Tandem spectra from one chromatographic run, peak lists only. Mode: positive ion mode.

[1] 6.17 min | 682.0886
peak_mz | 85.105 | 87.045 | 89.062 | 121.068 | 133.088 | 144.079 | 177.114 | 188.105 | 221.137 | 247.203 | 291.231 | 385.179 | 407.205 | 451.227 | 674.760 | 680.101 | 680.434 | 682.086
I | 20 | 27 | 64 | 17 | 69 | 21 | 42 | 21 | 26 | 29 | 18 | 17 | 21 | 19 | 18 | 38 | 47 | 100

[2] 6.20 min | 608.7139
peak_mz | 85.103 | 89.061 | 133.087 | 144.078 | 155.100 | 166.091 | 177.112 | 188.105 | 210.118 | 221.138 | 232.131 | 247.205 | 291.232 | 601.049 | 602.698 | 606.722 | 607.053 | 608.706
I | 33 | 97 | 100 | 27 | 28 | 26 | 79 | 26 | 24 | 28 | 34 | 32 | 39 | 31 | 26 | 30 | 31 | 98

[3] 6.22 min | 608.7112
peak_mz | 85.103 | 89.061 | 102.068 | 121.065 | 124.082 | 133.088 | 165.091 | 166.091 | 177.112 | 188.105 | 210.118 | 221.141 | 229.196 | 291.232 | 451.226 | 602.695 | 606.721 | 608.707
I | 27 | 99 | 24 | 23 | 23 | 96 | 28 | 26 | 66 | 28 | 22 | 30 | 34 | 29 | 27 | 28 | 33 | 100

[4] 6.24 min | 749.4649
peak_mz | 85.103 | 87.046 | 89.061 | 121.066 | 133.087 | 165.091 | 177.113 | 199.126 | 221.140 | 243.153 | 247.205 | 265.164 | 291.232 | 451.232 | 738.455 | 738.960 | 746.972 | 747.473
I | 6 | 6 | 20 | 4 | 28 | 5 | 21 | 9 | 11 | 8 | 8 | 8 | 10 | 4 | 6 | 5 | 100 | 83

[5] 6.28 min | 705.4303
peak_mz | 87.046 | 89.061 | 121.065 | 131.072 | 133.087 | 177.113 | 199.126 | 221.139 | 243.153 | 247.206 | 265.165 | 291.234 | 407.201 | 694.434 | 694.935 | 702.945 | 703.446 | 705.423
I | 4 | 14 | 6 | 4 | 17 | 12 | 4 | 8 | 3 | 8 | 5 | 7 | 3 | 6 | 4 | 62 | 42 | 100

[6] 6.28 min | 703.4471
peak_mz | 87.046 | 89.061 | 121.066 | 133.087 | 155.099 | 177.113 | 199.126 | 221.139 | 243.153 | 247.205 | 291.233 | 451.232 | 694.436 | 694.934 | 700.466 | 700.968 | 701.472 | 703.448
I | 9 | 28 | 9 | 43 | 8 | 31 | 8 | 10 | 8 | 15 | 16 | 9 | 17 | 10 | 32 | 24 | 10 | 100

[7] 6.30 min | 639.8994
peak_mz | 85.103 | 89.061 | 121.065 | 133.087 | 144.078 | 165.092 | 177.113 | 199.124 | 221.140 | 243.152 | 247.205 | 265.163 | 291.232 | 628.394 | 628.897 | 636.906 | 637.407 | 637.909
I | 15 | 34 | 14 | 51 | 11 | 14 | 28 | 14 | 19 | 14 | 13 | 10 | 24 | 25 | 18 | 100 | 71 | 38

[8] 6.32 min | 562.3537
peak_mz | 85.103 | 89.061 | 121.066 | 126.093 | 133.086 | 144.077 | 147.081 | 166.092 | 177.113 | 199.127 | 291.232 | 333.219 | 407.205 | 451.225 | 495.255 | 499.286 | 559.324 | 562.349
I | 27 | 86 | 31 | 30 | 100 | 33 | 23 | 28 | 38 | 22 | 33 | 28 | 23 | 22 | 23 | 22 | 22 | 75

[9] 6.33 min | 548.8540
peak_mz | 85.104 | 87.045 | 89.061 | 121.066 | 133.087 | 144.079 | 177.113 | 210.115 | 221.141 | 247.205 | 254.145 | 291.230 | 407.200 | 477.265 | 477.770 | 540.341 | 540.842 | 548.852
I | 35 | 15 | 56 | 26 | 94 | 21 | 58 | 17 | 26 | 16 | 18 | 32 | 16 | 29 | 18 | 43 | 29 | 100

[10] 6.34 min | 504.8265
peak_mz | 85.103 | 89.062 | 102.069 | 121.065 | 127.150 | 133.086 | 165.088 | 166.091 | 177.113 | 247.206 | 254.141 | 291.231 | 363.183 | 433.241 | 495.255 | 496.322 | 496.817 | 504.826
I | 100 | 86 | 18 | 53 | 41 | 78 | 19 | 23 | 69 | 29 | 24 | 38 | 18 | 22 | 19 | 32 | 39 | 65

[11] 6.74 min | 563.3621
peak_mz | 89.061 | 113.134 | 133.086 | 155.101 | 177.114 | 221.144 | 227.238 | 232.131 | 254.142 | 298.175 | 345.742 | 461.270 | 461.771 | 552.368 | 552.878 | 560.881 | 561.388 | 563.361
I | 19 | 3 | 11 | 6 | 18 | 5 | 3 | 6 | 7 | 5 | 3 | 7 | 4 | 9 | 9 | 17 | 13 | 100

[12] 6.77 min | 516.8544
peak_mz | 81.033 | 89.061 | 117.091 | 133.086 | 166.089 | 175.132 | 177.112 | 188.105 | 210.118 | 232.131 | 254.145 | 417.239 | 417.744 | 505.865 | 508.343 | 508.845 | 509.347 | 516.856
I | 29 | 97 | 42 | 95 | 32 | 34 | 92 | 44 | 38 | 42 | 43 | 59 | 28 | 43 | 100 | 77 | 28 | 89

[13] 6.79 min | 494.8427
peak_mz | 87.047 | 89.062 | 133.087 | 144.076 | 166.091 | 177.113 | 188.103 | 210.119 | 232.131 | 301.221 | 375.251 | 395.225 | 395.731 | 435.267 | 486.328 | 486.833 | 493.307 | 494.836
I | 13 | 100 | 62 | 19 | 22 | 49 | 13 | 21 | 13 | 13 | 15 | 22 | 15 | 29 | 53 | 23 | 35 | 17

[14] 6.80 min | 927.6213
peak_mz | 133.087 | 145.103 | 565.350 | 625.369 | 685.389 | 686.395 | 745.406 | 746.425 | 805.436 | 865.458 | 866.462 | 923.499 | 923.669 | 924.505 | 924.663 | 925.478 | 925.622 | 927.623
I | 5 | 2 | 4 | 4 | 3 | 2 | 3 | 2 | 3 | 4 | 4 | 3 | 8 | 5 | 4 | 37 | 2 | 100

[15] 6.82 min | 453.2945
peak_mz | 80.056 | 85.103 | 89.062 | 124.081 | 133.085 | 144.079 | 146.095 | 155.101 | 166.094 | 177.114 | 188.102 | 210.117 | 221.139 | 351.197 | 351.709 | 377.212 | 442.300 | 453.295
I | 2 | 3 | 20 | 3 | 13 | 3 | 3 | 3 | 6 | 7 | 5 | 6 | 4 | 6 | 2 | 2 | 4 | 100

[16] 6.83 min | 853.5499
peak_mz | 89.063 | 103.040 | 144.075 | 551.340 | 611.352 | 613.370 | 671.377 | 751.515 | 791.420 | 795.545 | 796.549 | 797.549 | 849.602 | 850.605 | 850.998 | 851.440 | 851.596 | 853.551
I | 1 | 2 | 1 | 1 | 1 | 1 | 1 | 1 | 1 | 10 | 3 | 1 | 5 | 3 | 1 | 10 | 1 | 100

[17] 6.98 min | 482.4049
peak_mz | 83.085 | 85.101 | 87.046 | 89.061 | 95.089 | 99.115 | 133.088 | 162.021 | 177.112 | 271.261 | 283.174 | 284.176 | 315.365 | 437.342 | 465.379 | 466.381 | 467.382 | 482.405
I | 4 | 5 | 3 | 27 | 2 | 2 | 19 | 2 | 11 | 4 | 20 | 4 | 2 | 2 | 100 | 19 | 6 | 29

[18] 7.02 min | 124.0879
peak_mz | 83.062 | 99.950 | 124.088
I | 3 | 2 | 100

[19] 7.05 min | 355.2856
peak_mz | 75.029 | 95.090 | 99.064 | 107.046 | 117.076 | 119.083 | 123.067 | 123.116 | 131.091 | 181.163 | 253.181 | 311.277 | 313.293 | 313.313 | 331.299 | 332.308 | 332.755 | 355.283
I | 6 | 2 | 3 | 3 | 6 | 2 | 3 | 3 | 3 | 3 | 3 | 4 | 5 | 4 | 12 | 3 | 3 | 100

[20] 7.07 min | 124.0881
peak_mz | 83.061 | 84.043 | 94.065 | 99.952 | 115.966 | 124.088
I | 3 | 7 | 3 | 3 | 4 | 100

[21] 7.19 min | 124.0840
peak_mz | 83.059 | 124.087
I | 2 | 100

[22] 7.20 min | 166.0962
peak_mz | 84.081 | 124.089 | 149.079 | 166.098
I | 7 | 48 | 5 | 100

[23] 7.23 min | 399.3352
peak_mz | 95.091 | 105.070 | 119.092 | 121.099 | 125.135 | 135.122 | 137.128 | 142.076 | 161.131 | 173.135 | 185.134 | 204.135 | 243.257 | 299.168 | 309.166 | 341.301 | 381.315 | 397.319
I | 45 | 95 | 38 | 42 | 46 | 54 | 38 | 42 | 78 | 52 | 37 | 37 | 57 | 45 | 58 | 40 | 100 | 69

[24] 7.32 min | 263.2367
peak_mz | 81.073 | 82.073 | 110.109 | 121.100 | 126.067 | 133.104 | 135.122 | 137.135 | 144.087 | 151.107 | 161.072 | 161.134 | 163.148 | 175.149 | 192.179 | 245.224 | 246.234 | 263.236
I | 19 | 5 | 6 | 8 | 6 | 15 | 6 | 7 | 5 | 5 | 5 | 7 | 5 | 7 | 5 | 54 | 5 | 100

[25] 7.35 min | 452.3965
peak_mz | 89.062 | 98.006 | 98.988 | 109.098 | 112.118 | 123.118 | 125.135 | 133.089 | 140.077 | 226.195 | 239.150 | 242.257 | 391.344 | 434.346 | 435.367 | 436.364 | 450.313 | 452.398
I | 32 | 6 | 14 | 5 | 6 | 5 | 5 | 13 | 5 | 5 | 20 | 6 | 11 | 5 | 100 | 6 | 11 | 11

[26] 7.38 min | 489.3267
peak_mz | 89.061 | 99.118 | 133.088 | 144.077 | 155.097 | 162.021 | 177.111 | 210.119 | 211.242 | 221.140 | 254.145 | 298.171 | 478.323 | 478.834 | 486.845 | 487.328 | 487.822 | 489.323
I | 21 | 5 | 17 | 5 | 4 | 9 | 23 | 9 | 4 | 6 | 5 | 4 | 5 | 6 | 10 | 13 | 5 | 100

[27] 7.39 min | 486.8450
peak_mz | 85.102 | 89.061 | 99.116 | 102.070 | 133.089 | 163.025 | 166.089 | 177.110 | 188.105 | 210.116 | 276.160 | 315.233 | 373.210 | 373.715 | 476.354 | 478.335 | 478.835 | 486.845
I | 20 | 98 | 22 | 16 | 57 | 16 | 53 | 24 | 43 | 27 | 19 | 17 | 46 | 30 | 17 | 100 | 26 | 38

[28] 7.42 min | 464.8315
peak_mz | 85.104 | 89.063 | 117.089 | 133.092 | 141.162 | 177.112 | 187.981 | 188.101 | 211.245 | 221.138 | 232.134 | 333.190 | 339.297 | 351.219 | 359.165 | 377.211 | 456.317 | 464.837
I | 64 | 55 | 33 | 30 | 22 | 77 | 27 | 49 | 35 | 30 | 100 | 41 | 25 | 25 | 25 | 39 | 69 | 33

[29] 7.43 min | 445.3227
peak_mz | 85.102 | 89.059 | 113.131 | 133.086 | 146.096 | 149.096 | 166.091 | 168.111 | 177.113 | 199.128 | 203.178 | 340.213 | 374.268 | 415.271 | 429.341 | 443.268 | 443.340 | 443.390
I | 31 | 28 | 14 | 100 | 24 | 35 | 17 | 13 | 30 | 23 | 11 | 13 | 12 | 11 | 18 | 12 | 22 | 11

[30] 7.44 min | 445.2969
peak_mz | 89.061 | 95.087 | 127.148 | 133.086 | 149.095 | 175.151 | 177.113 | 178.115 | 199.125 | 330.139 | 378.792 | 399.247 | 427.385 | 428.327 | 434.300 | 442.277 | 443.331 | 445.295
I | 17 | 4 | 3 | 12 | 7 | 3 | 10 | 3 | 3 | 3 | 4 | 3 | 3 | 5 | 4 | 3 | 5 | 100

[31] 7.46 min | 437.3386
peak_mz | 95.083 | 98.985 | 99.119 | 105.046 | 107.081 | 116.993 | 123.119 | 137.132 | 164.157 | 184.988 | 188.112 | 193.192 | 342.149 | 377.266 | 378.271 | 381.296 | 400.910 | 435.299
I | 14 | 100 | 17 | 11 | 10 | 17 | 12 | 14 | 12 | 11 | 15 | 12 | 10 | 67 | 15 | 10 | 12 | 19

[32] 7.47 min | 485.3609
peak_mz | 89.062 | 122.067 | 123.086 | 130.048 | 135.118 | 145.101 | 166.087 | 177.117 | 263.272 | 264.171 | 285.267 | 362.235 | 433.303 | 473.905 | 482.239 | 483.335 | 483.413 | 485.356
I | 10 | 8 | 8 | 7 | 5 | 6 | 7 | 7 | 6 | 6 | 8 | 11 | 5 | 6 | 6 | 7 | 5 | 100

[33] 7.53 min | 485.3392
peak_mz | 83.087 | 123.119 | 133.088 | 146.089 | 161.136 | 251.126 | 285.224 | 299.001 | 331.186 | 355.212 | 371.273 | 424.323 | 425.274 | 465.362 | 481.836 | 482.404 | 482.954 | 483.330
I | 49 | 67 | 47 | 100 | 56 | 58 | 47 | 51 | 56 | 70 | 54 | 54 | 72 | 47 | 91 | 56 | 49 | 81

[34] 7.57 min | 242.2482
peak_mz | 84.083 | 85.103 | 163.100 | 164.213 | 184.891 | 188.079 | 218.863 | 242.247
I | 2 | 3 | 3 | 3 | 3 | 2 | 4 | 100

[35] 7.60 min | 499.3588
peak_mz | 87.044 | 105.070 | 157.123 | 161.135 | 205.142 | 215.887 | 216.189 | 217.137 | 240.241 | 251.191 | 260.247 | 301.166 | 454.402 | 455.399 | 457.328 | 458.350 | 497.341 | 499.362
I | 5 | 6 | 10 | 10 | 5 | 6 | 9 | 5 | 8 | 7 | 6 | 5 | 10 | 7 | 9 | 8 | 11 | 100

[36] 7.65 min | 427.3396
peak_mz | 83.091 | 84.090 | 95.085 | 107.082 | 109.101 | 120.024 | 120.082 | 166.086 | 173.136 | 177.094 | 179.182 | 229.194 | 250.264 | 307.309 | 371.164 | 407.343 | 425.375 | 427.340
I | 1 | 1 | 2 | 1 | 2 | 1 | 34 | 40 | 1 | 2 | 1 | 1 | 1 | 1 | 1 | 2 | 1 | 100

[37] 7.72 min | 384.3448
peak_mz | 108.089 | 125.096 | 131.054 | 135.115 | 171.015 | 178.070 | 179.180 | 191.055 | 210.022 | 211.086 | 253.188 | 265.041 | 300.143 | 322.322 | 338.341 | 339.350 | 350.351 | 382.446
I | 8 | 8 | 10 | 10 | 11 | 8 | 9 | 8 | 9 | 8 | 9 | 9 | 9 | 14 | 100 | 15 | 10 | 16

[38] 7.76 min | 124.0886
peak_mz | 83.062 | 84.044 | 124.088
I | 5 | 2 | 100

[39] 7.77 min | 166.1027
peak_mz | 84.047 | 97.081 | 107.065 | 120.079 | 123.087 | 124.087 | 125.071 | 148.090 | 149.081 | 149.132
I | 19 | 6 | 9 | 10 | 11 | 100 | 9 | 6 | 13 | 8

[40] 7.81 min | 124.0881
peak_mz | 82.067 | 83.063 | 124.088
I | 2 | 5 | 100

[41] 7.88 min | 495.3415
peak_mz | 89.059 | 98.988 | 146.097 | 155.101 | 228.170 | 257.246 | 301.212 | 301.718 | 311.293 | 316.238 | 330.244 | 347.328 | 378.223 | 435.291 | 441.227 | 493.029 | 493.355 | 495.340
I | 9 | 20 | 13 | 12 | 11 | 9 | 12 | 8 | 9 | 10 | 8 | 7 | 9 | 15 | 8 | 11 | 10 | 100

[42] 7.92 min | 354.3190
peak_mz | 77.007 | 79.021 | 89.033 | 95.018 | 111.125 | 113.079 | 131.093 | 135.119 | 147.082 | 203.148 | 233.233 | 313.293 | 314.306 | 331.260 | 331.304 | 332.306 | 349.311 | 354.321
I | 9 | 8 | 9 | 8 | 10 | 9 | 9 | 8 | 13 | 8 | 8 | 27 | 8 | 13 | 100 | 29 | 9 | 41

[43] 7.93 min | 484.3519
peak_mz | 82.036 | 95.089 | 102.055 | 115.104 | 117.087 | 123.116 | 141.068 | 169.037 | 173.156 | 185.138 | 202.083 | 240.158 | 305.244 | 371.234 | 379.251 | 422.763 | 423.348 | 467.341
I | 53 | 61 | 57 | 55 | 45 | 63 | 45 | 57 | 100 | 80 | 49 | 51 | 65 | 57 | 43 | 88 | 63 | 63

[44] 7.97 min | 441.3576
peak_mz | 107.088 | 123.116 | 125.127 | 149.131 | 152.153 | 165.150 | 193.195 | 337.349 | 338.347 | 339.325 | 340.335 | 345.316 | 353.340 | 354.347 | 404.751 | 438.512 | 439.221 | 441.356
I | 3 | 4 | 3 | 3 | 3 | 3 | 4 | 3 | 3 | 5 | 5 | 3 | 63 | 12 | 3 | 4 | 4 | 100

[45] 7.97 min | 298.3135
peak_mz | 98.103 | 109.101 | 114.091 | 116.108 | 131.128 | 147.125 | 155.145 | 165.067 | 177.131 | 199.020 | 256.263 | 257.270 | 279.168 | 281.053 | 283.057 | 295.212 | 298.309
I | 4 | 4 | 4 | 3 | 4 | 6 | 5 | 5 | 5 | 4 | 18 | 6 | 4 | 3 | 4 | 5 | 100

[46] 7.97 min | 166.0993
peak_mz | 84.048 | 124.088 | 125.079 | 149.073 | 166.099
I | 7 | 71 | 12 | 4 | 100

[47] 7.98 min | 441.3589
peak_mz | 123.126 | 131.087 | 134.982 | 137.136 | 160.912 | 263.191 | 263.275 | 265.227 | 288.244 | 353.340 | 354.340 | 395.339 | 423.298 | 425.364 | 426.327 | 438.504 | 439.239 | 441.356
I | 5 | 4 | 4 | 7 | 5 | 4 | 8 | 4 | 5 | 100 | 18 | 5 | 5 | 11 | 4 | 8 | 4 | 72

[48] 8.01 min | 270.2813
peak_mz | 205.121 | 251.102 | 270.279
I | 9 | 7 | 100

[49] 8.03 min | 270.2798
peak_mz | 85.101 | 127.072 | 211.202 | 227.262 | 270.277
I | 5 | 5 | 5 | 5 | 100

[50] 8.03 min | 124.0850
peak_mz | 83.063 | 107.058 | 124.088
I | 3 | 1 | 100

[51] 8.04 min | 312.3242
peak_mz | 83.089 | 88.076 | 99.048 | 133.101 | 198.150 | 227.187 | 230.125 | 242.282 | 268.034 | 271.292 | 293.213 | 293.250 | 312.328
I | 4 | 3 | 4 | 4 | 4 | 5 | 3 | 4 | 3 | 5 | 3 | 3 | 100

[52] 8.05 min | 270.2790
peak_mz | 83.083 | 270.279
I | 5 | 100

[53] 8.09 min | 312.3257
peak_mz | 88.078 | 95.085 | 113.073 | 114.089 | 148.045 | 159.119 | 174.097 | 181.123 | 183.123 | 197.114 | 212.091 | 295.123 | 310.311 | 312.325
I | 4 | 2 | 2 | 3 | 2 | 3 | 2 | 2 | 2 | 3 | 1 | 2 | 14 | 100

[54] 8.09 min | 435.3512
peak_mz | 98.986 | 117.000 | 123.113 | 144.114 | 149.125 | 176.046 | 195.142 | 223.088 | 229.878 | 245.230 | 263.170 | 267.168 | 280.234 | 283.239 | 308.198 | 311.304 | 363.338 | 433.282
I | 100 | 9 | 4 | 6 | 6 | 6 | 5 | 4 | 4 | 4 | 6 | 13 | 3 | 5 | 4 | 7 | 7 | 4

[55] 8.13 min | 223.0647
peak_mz | 107.049 | 121.102 | 137.970 | 141.934 | 151.025 | 156.987 | 184.886 | 191.003 | 196.975 | 200.976 | 207.032 | 209.027 | 220.190
I | 24 | 19 | 19 | 16 | 13 | 29 | 19 | 94 | 22 | 16 | 100 | 33 | 13

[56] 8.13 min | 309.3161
peak_mz | 80.057 | 81.068 | 83.092 | 95.086 | 98.984 | 152.148 | 211.139 | 221.211 | 239.236 | 252.261 | 270.289 | 309.313
I | 10 | 9 | 12 | 18 | 9 | 7 | 8 | 13 | 14 | 8 | 16 | 100

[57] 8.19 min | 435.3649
peak_mz | 85.104 | 95.082 | 98.985 | 113.135 | 137.130 | 156.028 | 171.120 | 182.150 | 183.005 | 214.252 | 267.091 | 267.176 | 268.174 | 291.240 | 309.199 | 328.843 | 372.347 | 419.382
I | 5 | 4 | 100 | 4 | 3 | 3 | 3 | 3 | 3 | 3 | 3 | 14 | 5 | 4 | 3 | 4 | 3 | 3

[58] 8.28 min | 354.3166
peak_mz | 99.064 | 111.117 | 113.081 | 117.073 | 125.903 | 129.074 | 131.091 | 245.227 | 295.276 | 313.288 | 314.183 | 314.298 | 331.303 | 331.914 | 332.305 | 343.703 | 349.315 | 352.358
I | 15 | 8 | 7 | 13 | 8 | 11 | 13 | 8 | 16 | 29 | 9 | 19 | 100 | 8 | 11 | 10 | 15 | 9

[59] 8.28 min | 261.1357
peak_mz | 113.059 | 175.066 | 202.085 | 217.136
I | 87 | 97 | 100 | 57

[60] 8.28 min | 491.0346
peak_mz | 98.978 | 117.088 | 118.100 | 149.139 | 155.142 | 156.079 | 167.093 | 174.043 | 177.000 | 181.061 | 233.170 | 268.179 | 321.157 | 357.327 | 436.213 | 488.345 | 488.417 | 489.391
I | 73 | 55 | 75 | 84 | 59 | 70 | 61 | 91 | 64 | 75 | 100 | 64 | 57 | 61 | 57 | 93 | 84 | 73

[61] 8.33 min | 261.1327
peak_mz | 150.079 | 188.071 | 207.080 | 216.144 | 218.099 | 243.100 | 261.132
I | 5 | 6 | 5 | 7 | 5 | 6 | 100

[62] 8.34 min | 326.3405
peak_mz | 193.118 | 253.120 | 284.290 | 285.306 | 310.307 | 320.821 | 324.330 | 326.341
I | 10 | 6 | 11 | 7 | 11 | 6 | 5 | 100

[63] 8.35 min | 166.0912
peak_mz | 83.061 | 84.046 | 110.077 | 124.087 | 125.075 | 148.090
I | 4 | 13 | 5 | 100 | 4 | 16

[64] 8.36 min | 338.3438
peak_mz | 81.075 | 84.029 | 95.087 | 109.100 | 111.106 | 135.117 | 137.132 | 142.127 | 149.137 | 153.130 | 191.113 | 205.190 | 231.120 | 233.227 | 240.231 | 305.134 | 322.279 | 338.341
I | 5 | 5 | 6 | 10 | 5 | 7 | 8 | 5 | 6 | 4 | 5 | 5 | 5 | 6 | 4 | 4 | 4 | 100

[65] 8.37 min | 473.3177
peak_mz | 83.086 | 97.129 | 122.103 | 133.938 | 173.038 | 249.068 | 250.067 | 305.128 | 306.136 | 361.193 | 362.194 | 363.197 | 417.209 | 417.256 | 418.260 | 435.358 | 471.330 | 473.316
I | 2 | 2 | 2 | 2 | 4 | 29 | 6 | 38 | 5 | 67 | 17 | 2 | 3 | 56 | 14 | 2 | 4 | 100

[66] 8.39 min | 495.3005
peak_mz | 85.103 | 123.120 | 151.096 | 205.107 | 209.148 | 215.141 | 220.075 | 231.107 | 250.070 | 283.184 | 313.181 | 380.364 | 475.321 | 475.386 | 476.421 | 493.227 | 493.342 | 495.305
I | 11 | 15 | 11 | 12 | 15 | 12 | 9 | 13 | 13 | 8 | 10 | 11 | 9 | 13 | 17 | 16 | 16 | 100

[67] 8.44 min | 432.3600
peak_mz | 81.071 | 98.986 | 133.101 | 149.094 | 164.082 | 166.099 | 178.999 | 180.006 | 180.987 | 189.069 | 191.106 | 193.084 | 197.106 | 267.168 | 283.268 | 295.300 | 430.289 | 432.355
I | 5 | 100 | 5 | 4 | 7 | 4 | 6 | 4 | 4 | 5 | 34 | 5 | 4 | 7 | 5 | 4 | 5 | 20

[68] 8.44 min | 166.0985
peak_mz | 83.065 | 84.047 | 120.086 | 124.088 | 125.094 | 126.017 | 126.068 | 154.982 | 166.098
I | 5 | 16 | 3 | 73 | 4 | 3 | 6 | 7 | 100

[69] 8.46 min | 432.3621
peak_mz | 98.985 | 145.061 | 151.076 | 152.081 | 162.905 | 164.084 | 165.091 | 189.092 | 191.107 | 193.090 | 219.133 | 229.004 | 235.131 | 251.244 | 268.093 | 430.224 | 430.295 | 432.365
I | 100 | 8 | 10 | 5 | 6 | 8 | 7 | 8 | 28 | 5 | 5 | 9 | 6 | 7 | 5 | 6 | 4 | 13

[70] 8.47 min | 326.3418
peak_mz | 149.098 | 176.112 | 177.113 | 184.889 | 211.127 | 262.897 | 270.310 | 282.318 | 284.295 | 285.299 | 302.797 | 324.331 | 326.341
I | 2 | 3 | 3 | 4 | 3 | 4 | 4 | 5 | 39 | 8 | 3 | 3 | 100

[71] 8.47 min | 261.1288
peak_mz | 161.076 | 170.059 | 176.064 | 203.092 | 230.112 | 261.131
I | 8 | 11 | 10 | 8 | 8 | 100

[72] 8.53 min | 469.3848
peak_mz | 89.061 | 126.019 | 135.116 | 151.093 | 373.211 | 380.321 | 389.740 | 426.374 | 444.081 | 448.302 | 466.529 | 467.308 | 467.536 | 467.816 | 469.385
I | 6 | 9 | 5 | 8 | 4 | 7 | 5 | 5 | 8 | 7 | 24 | 7 | 22 | 7 | 100

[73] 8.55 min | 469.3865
peak_mz | 123.115 | 133.108 | 269.103 | 274.869 | 291.237 | 297.233 | 343.331 | 367.804 | 421.380 | 438.345 | 451.365 | 466.537 | 467.066 | 467.229 | 467.366 | 467.443 | 467.548 | 469.386
I | 7 | 6 | 5 | 6 | 7 | 5 | 8 | 5 | 4 | 3 | 4 | 31 | 4 | 7 | 4 | 6 | 13 | 100

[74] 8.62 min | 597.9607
peak_mz | 81.033 | 87.045 | 115.112 | 117.087 | 127.152 | 173.156 | 175.132 | 185.136 | 186.127 | 191.908 | 214.156 | 231.196 | 233.177 | 241.208 | 292.222 | 310.315 | 311.315 | 543.387
I | 42 | 21 | 69 | 22 | 22 | 87 | 40 | 100 | 22 | 22 | 50 | 49 | 20 | 19 | 27 | 19 | 21 | 23

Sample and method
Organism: Homo sapiens
MS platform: maXis
Study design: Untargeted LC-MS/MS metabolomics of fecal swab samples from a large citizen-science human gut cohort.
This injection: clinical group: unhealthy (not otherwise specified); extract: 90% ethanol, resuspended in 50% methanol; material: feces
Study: AmericanGut3K dataset
